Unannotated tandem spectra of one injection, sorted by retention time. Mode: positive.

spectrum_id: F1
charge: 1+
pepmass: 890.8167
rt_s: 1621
moz: [606.4144, 607.6099, 633.7388, 872.7300, 604.4097, 608.4390, 558.8239, 475.2768, 575.4987, 341.1415, 580.7273, 632.8182, 508.3636, 344.2727, 678.3636]
I: [100, 50, 48, 36, 28, 28, 25, 25, 14, 14, 6, 6, 6, 5, 5]

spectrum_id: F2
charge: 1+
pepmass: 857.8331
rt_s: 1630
moz: [542.4269, 584.5562, 601.4446, 556.4955, 640.6659, 573.3635, 579.5878, 640.1502, 541.4528, 551.3217]
I: [100, 87, 28, 22, 14, 14, 7, 4, 2, 2]

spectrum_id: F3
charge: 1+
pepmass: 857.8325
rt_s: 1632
moz: [584.4958, 542.3929, 556.4969, 640.5994, 601.4864, 583.4108, 573.3847]
I: [100, 89, 16, 15, 7, 3, 3]

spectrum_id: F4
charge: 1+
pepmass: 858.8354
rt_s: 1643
moz: [602.5853, 543.6519, 298.1939, 840.7025, 546.5392, 600.9298, 314.3755, 552.1707, 518.5021, 527.4049, 362.2251, 722.5024, 601.7273, 581.0000]
I: [100, 54, 34, 19, 18, 17, 15, 10, 8, 8, 6, 5, 2, 2]

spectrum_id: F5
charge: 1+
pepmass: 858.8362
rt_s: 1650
moz: [602.5148, 601.6426, 574.3297, 580.4820, 573.5275, 600.1202, 551.3631, 552.7449, 620.6904, 543.7704, 585.4671, 552.1849, 546.4583, 760.9896, 618.6292, 755.3753, 641.4133, 840.6461, 607.1376, 313.1444, 265.3257, 579.3250, 622.3220]
I: [100, 64, 34, 33, 30, 28, 18, 13, 12, 11, 9, 9, 9, 9, 9, 6, 5, 5, 5, 4, 3, 3, 3]

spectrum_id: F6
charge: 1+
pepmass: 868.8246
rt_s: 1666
moz: [580.3896, 581.5908, 612.3119, 586.3185, 588.6981, 566.4527, 565.8067, 585.6809, 837.4037, 304.2709, 594.6868, 682.3179, 611.6890, 673.8713, 589.4048, 579.4082]
I: [100, 96, 23, 10, 8, 7, 6, 4, 4, 4, 4, 4, 3, 3, 3, 3]

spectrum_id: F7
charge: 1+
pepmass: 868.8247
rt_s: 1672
moz: [580.4423, 581.4769, 579.4833, 586.6847, 851.3714, 566.4601]
I: [100, 89, 32, 4, 3, 2]

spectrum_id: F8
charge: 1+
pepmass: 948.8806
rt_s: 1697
moz: [931.7625, 605.4702, 604.3638, 603.8055, 902.8214, 651.7297, 648.9857, 634.1898, 668.4511, 632.5015, 602.4133, 599.2715, 601.4070, 565.4194, 647.7679, 648.4297, 291.2326, 649.5912, 880.6716, 595.2728, 666.8182, 913.5455, 878.4546]
I: [100, 34, 28, 27, 26, 24, 24, 23, 17, 16, 15, 14, 12, 12, 12, 11, 11, 10, 10, 5, 5, 4, 4]

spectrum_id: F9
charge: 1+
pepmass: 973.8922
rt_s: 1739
moz: [956.8081, 674.5541, 676.4614, 673.5738, 602.5812, 675.4663, 927.8218, 601.7019, 630.5545, 688.5547, 686.8633, 576.6279, 938.8925, 573.4641, 700.5889, 315.1476, 915.5952, 693.5053, 659.6364, 629.8182, 641.8182, 618.4545, 705.7273]
I: [100, 99, 62, 61, 60, 31, 25, 23, 18, 17, 15, 14, 12, 9, 8, 8, 7, 7, 4, 3, 3, 3, 3]

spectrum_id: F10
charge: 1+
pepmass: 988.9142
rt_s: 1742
moz: [971.8373, 953.8895, 688.7239, 604.5531, 687.6028, 605.6002, 667.5962, 928.4918, 689.7804, 920.5455, 970.2728, 661.9091]
I: [100, 58, 22, 19, 16, 12, 12, 11, 10, 6, 5, 5]

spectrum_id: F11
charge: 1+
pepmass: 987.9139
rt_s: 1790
moz: [970.7680, 688.5498, 602.3405, 690.7336, 952.8622, 689.8393, 603.5759, 687.6876, 604.6418, 602.8498, 970.0429, 632.8112, 601.4095, 629.5996, 716.7827, 899.8579, 718.5881, 715.1400, 958.5054]
I: [100, 33, 18, 16, 15, 10, 9, 6, 5, 5, 5, 4, 4, 4, 4, 3, 3, 2, 2]

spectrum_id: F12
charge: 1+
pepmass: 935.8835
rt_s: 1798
moz: [578.5369, 662.5516, 577.4241, 661.5997, 636.5905, 635.6844, 634.6033, 606.4498, 633.6354, 607.2192, 918.7703, 900.5066, 651.4952, 605.5455, 311.1818, 653.7273]
I: [100, 84, 69, 55, 53, 39, 35, 23, 16, 13, 9, 9, 7, 4, 4, 3]

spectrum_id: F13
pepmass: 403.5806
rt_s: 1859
moz: [334.8636, 276.9104, 267.0843, 344.7660, 385.2779, 343.1229, 288.8821, 284.3281, 335.9430, 359.0515, 283.0882, 361.2903, 359.8139, 265.9100, 260.0022, 357.0403, 226.9089, 260.8618, 363.4185, 262.9549, 231.1375, 329.2285]
I: [100, 27, 22, 18, 15, 12, 8, 7, 6, 6, 5, 4, 4, 3, 3, 2, 2, 2, 2, 2, 2, 2]

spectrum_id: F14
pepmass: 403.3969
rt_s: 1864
moz: [334.8499, 344.9162, 276.9686, 288.9060, 385.1843, 328.8242, 335.7751, 258.7806, 386.2422, 343.0081, 240.8706, 357.2397, 267.0325, 359.0787, 321.0765, 284.2752, 316.1299, 249.2345]
I: [100, 31, 12, 11, 11, 6, 6, 5, 4, 4, 4, 4, 4, 3, 3, 3, 2, 2]

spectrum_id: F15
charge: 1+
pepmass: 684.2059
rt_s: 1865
moz: [428.9667, 341.0772, 354.9580, 615.7144, 598.7213, 637.9020, 616.7316]
I: [100, 45, 14, 14, 4, 3, 2]

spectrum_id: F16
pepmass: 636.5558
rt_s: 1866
moz: [568.7530, 567.7712, 619.3442, 601.3911, 500.9037, 550.8975, 589.6517, 305.1917, 337.2657, 396.8347, 575.7180, 602.3239, 229.1411, 553.6797, 339.3117, 365.4167, 247.0329, 367.2408, 500.0560, 460.1343, 579.0374, 618.4066, 590.6847, 491.5045]
I: [100, 63, 45, 36, 10, 8, 8, 7, 6, 6, 5, 4, 4, 4, 3, 3, 3, 3, 3, 3, 3, 3, 3, 2]

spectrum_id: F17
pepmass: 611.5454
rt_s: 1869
moz: [355.9985, 354.9817, 542.7534, 543.7884, 268.0162, 221.1673, 267.0952, 576.4504, 372.1273, 281.0928, 370.9672, 282.0746, 593.5453]
I: [100, 75, 31, 6, 6, 6, 6, 5, 5, 4, 4, 3, 2]

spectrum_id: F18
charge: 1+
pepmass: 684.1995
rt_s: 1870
moz: [429.0425, 340.9660, 355.1198, 616.7330, 221.1539, 281.0779, 615.8820, 445.0531, 267.1642, 666.5906, 325.2057]
I: [100, 33, 23, 7, 6, 6, 5, 5, 4, 2, 2]

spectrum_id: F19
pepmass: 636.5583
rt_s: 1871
moz: [568.8194, 601.5508, 619.4415, 567.8640, 337.4038, 490.8877, 618.4535, 554.6685, 485.7279, 339.3159, 499.3203, 617.2349, 591.3209, 327.2289, 566.4033, 490.1285, 576.8602, 595.8182, 583.1818, 507.1818, 550.8182, 474.0909]
I: [100, 45, 43, 24, 19, 13, 12, 12, 10, 7, 7, 6, 6, 6, 6, 5, 4, 3, 3, 3, 2, 2]

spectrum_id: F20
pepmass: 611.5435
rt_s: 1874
moz: [356.0137, 355.0205, 542.7775, 267.0178, 281.0121, 221.1557, 282.1104, 371.9635, 543.7634, 593.5038, 577.8009, 576.6229]
I: [100, 86, 16, 11, 10, 7, 6, 6, 3, 3, 3, 2]

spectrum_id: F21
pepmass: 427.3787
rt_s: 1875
moz: [268.9262, 129.0589, 287.1147, 296.9499, 358.8792, 409.1328, 315.1297, 385.9756, 141.0392, 147.1403, 214.9908, 268.0398, 359.9821, 381.0919, 131.0100]
I: [100, 46, 42, 13, 7, 6, 6, 5, 4, 4, 3, 3, 3, 2, 2]

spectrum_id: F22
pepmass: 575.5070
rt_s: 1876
moz: [319.2432, 263.3171, 507.1108, 245.1040, 492.7474, 191.1687, 557.4728, 175.0755, 475.9018, 312.8949, 501.3645, 163.1396, 239.0666, 424.8689, 447.7632, 507.8727, 340.3213, 474.8708, 514.6761, 529.1426, 410.9513, 297.3158, 461.1338, 556.9091, 414.8182, 177.1818]
I: [100, 52, 38, 18, 14, 12, 12, 11, 11, 10, 8, 8, 7, 7, 6, 6, 6, 6, 5, 5, 5, 4, 4, 2, 2, 2]

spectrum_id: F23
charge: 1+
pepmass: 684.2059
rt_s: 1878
moz: [428.9517, 341.0556, 354.9775, 281.0386, 221.1396, 554.9895, 615.9564, 444.8672, 267.0023, 325.2288, 358.3392]
I: [100, 26, 20, 4, 3, 3, 3, 3, 3, 2, 2]

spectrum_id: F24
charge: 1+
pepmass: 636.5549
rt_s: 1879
moz: [619.4449, 601.4718, 568.8629, 365.3268, 490.8183, 337.3610, 567.7651, 590.2242, 481.3206, 531.0000, 591.4545, 618.6364, 507.0909]
I: [100, 59, 35, 26, 18, 14, 8, 8, 8, 4, 3, 3, 3]

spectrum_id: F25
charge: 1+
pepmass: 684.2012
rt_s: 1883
moz: [428.9442, 341.0520, 355.0510, 666.8143, 280.9922, 358.8077, 267.1302, 324.9829, 221.1100]
I: [100, 32, 21, 5, 3, 3, 3, 3, 3]

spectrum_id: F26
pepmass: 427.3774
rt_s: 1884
moz: [268.9208, 129.0552, 287.0873, 296.7995, 409.3591, 358.9935, 215.0406, 141.0625, 315.0565, 131.1030, 147.0882]
I: [100, 36, 26, 15, 12, 7, 7, 5, 3, 3, 2]

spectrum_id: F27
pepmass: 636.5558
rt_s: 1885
moz: [619.4061, 601.1913, 601.7030, 339.1835, 589.9713, 568.9051, 476.7718, 476.1798, 447.2247, 554.6826, 337.4053, 493.0909, 409.1818, 491.8182, 545.3636, 365.0909, 394.4546]
I: [100, 31, 30, 26, 23, 21, 12, 11, 11, 6, 6, 4, 3, 3, 3, 3, 3]

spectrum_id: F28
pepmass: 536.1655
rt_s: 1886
moz: [518.7941, 280.9996, 502.8072, 476.9344, 517.9946, 298.8450]
I: [100, 43, 38, 7, 4, 4]

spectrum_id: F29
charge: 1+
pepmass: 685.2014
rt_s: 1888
moz: [429.9448, 428.9210, 342.0995, 341.0628, 356.0500, 355.1111, 281.1691, 267.1481, 411.3283, 523.4431, 221.9420, 667.8207, 616.7307, 268.0481, 647.4136, 467.2333]
I: [100, 55, 31, 25, 24, 10, 8, 6, 5, 5, 5, 5, 5, 4, 2, 2]

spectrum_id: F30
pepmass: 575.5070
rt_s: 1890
moz: [319.1894, 313.2782, 507.0054, 551.9457, 263.3088, 501.7509, 175.1763, 243.2259, 339.3249, 128.9528, 528.7681, 238.8614, 162.9448, 516.7733, 200.8587, 179.0909, 249.1818, 199.1818, 519.3636, 283.0909, 367.1818, 558.3636, 483.3636, 552.4545]
I: [100, 95, 48, 47, 47, 26, 13, 12, 12, 10, 10, 9, 9, 7, 7, 4, 4, 3, 3, 3, 3, 3, 3, 3]

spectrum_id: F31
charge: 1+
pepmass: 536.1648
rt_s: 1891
moz: [518.7464, 281.0645, 502.9759, 519.3041, 476.9259, 468.7945]
I: [100, 58, 46, 5, 5, 2]

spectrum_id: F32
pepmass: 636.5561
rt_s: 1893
moz: [601.4966, 619.3821, 339.4056, 590.0863, 365.3227, 476.7818, 605.6724, 491.8655, 568.8703, 287.2246, 323.4000, 517.3220, 451.0458, 591.4031, 409.2283, 261.3196, 466.0909, 608.6364, 567.9091, 576.4545, 490.9091]
I: [100, 99, 28, 16, 9, 9, 8, 8, 7, 7, 7, 7, 7, 6, 6, 5, 4, 3, 3, 3, 3]

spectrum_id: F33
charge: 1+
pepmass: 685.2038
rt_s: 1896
moz: [429.9815, 428.9384, 341.0681, 341.9693, 356.0857, 355.2188, 411.3114, 616.7120, 446.0206, 267.0926, 667.2797, 325.9807, 359.6854, 467.4120, 220.9089, 221.8201, 281.0421, 638.7731, 299.8103, 578.2753]
I: [100, 61, 29, 26, 17, 12, 10, 6, 6, 5, 4, 3, 3, 3, 3, 3, 3, 2, 2, 2]

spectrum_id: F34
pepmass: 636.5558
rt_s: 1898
moz: [601.4279, 619.5209, 337.3135, 339.4019, 590.0728, 568.7287, 490.9507, 618.8677, 263.3234, 476.8182, 243.2727, 363.2727, 435.3636, 594.2728, 617.9091]
I: [100, 66, 37, 28, 17, 16, 11, 6, 6, 4, 4, 3, 3, 3, 3]

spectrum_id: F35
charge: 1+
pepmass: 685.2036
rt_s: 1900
moz: [429.9095, 429.0288, 342.0436, 355.0691, 341.0600, 356.1455, 411.2705, 221.1806, 667.8823, 281.0751, 654.8121, 268.1514, 370.7749, 295.0935, 616.8270]
I: [100, 58, 29, 24, 20, 9, 5, 5, 4, 4, 3, 3, 3, 3, 2]

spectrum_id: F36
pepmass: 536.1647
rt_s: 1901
moz: [518.7758, 281.0131, 502.8364, 298.7208]
I: [100, 47, 35, 4]

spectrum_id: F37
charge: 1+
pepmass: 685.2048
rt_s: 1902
moz: [430.0060, 428.9523, 342.0549, 341.0061, 356.1048, 355.0547, 221.1762, 439.3980, 411.4198, 616.8340, 358.9950]
I: [100, 67, 27, 26, 17, 11, 8, 6, 5, 3, 2]

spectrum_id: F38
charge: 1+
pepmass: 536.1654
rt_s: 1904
moz: [518.7770, 280.9909, 502.8327, 298.7711]
I: [100, 57, 39, 5]

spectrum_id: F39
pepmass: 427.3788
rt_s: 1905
moz: [268.7137, 129.0464, 269.2962, 287.1323, 409.2946, 141.1417, 296.9199, 131.0937, 344.9935, 380.9829, 147.1800]
I: [100, 71, 52, 50, 11, 8, 6, 3, 3, 3, 3]

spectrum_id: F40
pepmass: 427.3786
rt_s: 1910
moz: [269.0520, 129.0018, 287.0042, 111.1343, 409.2658, 268.1059, 185.2372, 146.9757, 315.1595, 358.8972, 297.0985, 251.2072, 381.0852]
I: [100, 49, 38, 20, 9, 6, 3, 3, 3, 3, 3, 3, 3]

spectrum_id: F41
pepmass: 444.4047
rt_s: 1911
moz: [231.0888, 398.0292, 427.1646, 409.3052, 384.8994, 271.1880, 377.0052, 426.4710, 383.7721, 398.8624, 385.6917, 415.1333, 221.8552, 423.9499, 282.0429, 402.9091, 299.0909, 221.1818]
I: [100, 87, 79, 42, 22, 19, 17, 17, 15, 12, 11, 10, 10, 9, 9, 4, 4, 4]

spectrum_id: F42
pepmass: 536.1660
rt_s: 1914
moz: [518.7998, 280.9911, 502.8274]
I: [100, 48, 40]

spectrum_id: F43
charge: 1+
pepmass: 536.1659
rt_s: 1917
moz: [518.8095, 280.9922, 502.8589, 298.9688, 221.2008]
I: [100, 57, 37, 3, 2]

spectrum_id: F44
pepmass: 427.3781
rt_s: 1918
moz: [268.9498, 286.9863, 129.0447, 111.0065, 409.4128, 381.0152, 268.2045, 358.8954, 359.9178, 147.0634, 404.0151]
I: [100, 37, 36, 15, 8, 6, 4, 3, 2, 2, 2]

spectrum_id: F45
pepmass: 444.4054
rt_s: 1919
moz: [427.2096, 231.0594, 397.9439, 385.0913, 409.1618, 402.6628, 376.0410, 425.9476, 221.1367, 173.1429, 383.8643, 334.1818, 391.1818, 398.4546, 319.0000, 399.7273, 414.0000, 367.4546, 296.0000]
I: [100, 96, 62, 28, 22, 18, 11, 9, 9, 8, 7, 4, 4, 4, 4, 4, 3, 3, 3]

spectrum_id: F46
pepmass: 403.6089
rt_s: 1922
moz: [385.2175, 259.1264, 335.0443, 342.9789, 358.1271, 329.0602, 335.8279, 315.1349, 325.1809, 268.8239, 356.9522, 213.2245, 274.8638, 280.0500, 362.9532, 385.8182, 125.0000, 331.8182, 189.1818]
I: [100, 39, 33, 28, 24, 23, 22, 17, 17, 16, 14, 12, 11, 9, 7, 5, 4, 4, 4]

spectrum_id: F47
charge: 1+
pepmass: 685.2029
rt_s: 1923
moz: [429.9527, 428.9149, 342.0163, 341.0104, 356.0587, 355.0846, 616.7919, 603.1745, 445.9545, 577.7239, 532.4129]
I: [100, 68, 27, 21, 12, 11, 4, 3, 2, 2, 2]

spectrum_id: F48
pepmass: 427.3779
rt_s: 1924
moz: [268.9278, 129.1260, 287.0602, 111.1482, 409.4249, 380.9154, 367.9626, 360.0155, 140.9434, 147.0440, 268.2305, 251.3008, 406.8910, 367.2390, 267.0625]
I: [100, 68, 54, 19, 8, 5, 4, 4, 4, 4, 4, 3, 2, 2, 2]

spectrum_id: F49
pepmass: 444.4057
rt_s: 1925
moz: [427.2366, 231.0254, 397.8743, 426.6884, 426.1169, 374.9930, 409.3609, 292.0542, 399.0433, 314.3237, 400.9538, 355.3136, 287.0000, 308.0909, 424.0909, 319.9091]
I: [100, 45, 37, 30, 21, 18, 10, 8, 7, 7, 6, 6, 5, 4, 3, 3]

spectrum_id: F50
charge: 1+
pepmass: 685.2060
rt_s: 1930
moz: [430.0619, 428.9454, 342.0128, 355.0439, 341.0619, 356.1006, 523.6878, 439.1864, 281.2751]
I: [100, 52, 29, 24, 17, 11, 3, 3, 2]

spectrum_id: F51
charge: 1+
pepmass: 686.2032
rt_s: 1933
moz: [431.0402, 429.0368, 429.9828, 356.0722, 343.0067, 340.9346, 341.9581, 357.1117, 355.0428, 358.1573, 550.0121, 472.8984, 325.1750, 526.1380, 560.0342, 411.2213, 481.1412, 490.6768, 667.5991, 668.5959]
I: [100, 45, 26, 21, 19, 18, 15, 13, 12, 5, 4, 4, 4, 3, 3, 3, 2, 2, 2, 2]

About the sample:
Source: Mus musculus
MS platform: LTQ-FT Thermo Scientific
Preparation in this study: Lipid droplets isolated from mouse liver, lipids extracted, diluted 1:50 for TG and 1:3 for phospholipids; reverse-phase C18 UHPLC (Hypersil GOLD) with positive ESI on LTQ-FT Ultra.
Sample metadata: genotype: wild type; material: hepatocyte lipid droplets; method: TG positive mode LC-MS, LTQ ion trap; treatment: fasted, normal chow diet
Title: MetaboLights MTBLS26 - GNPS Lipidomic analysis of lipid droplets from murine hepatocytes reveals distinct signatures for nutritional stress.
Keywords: murine
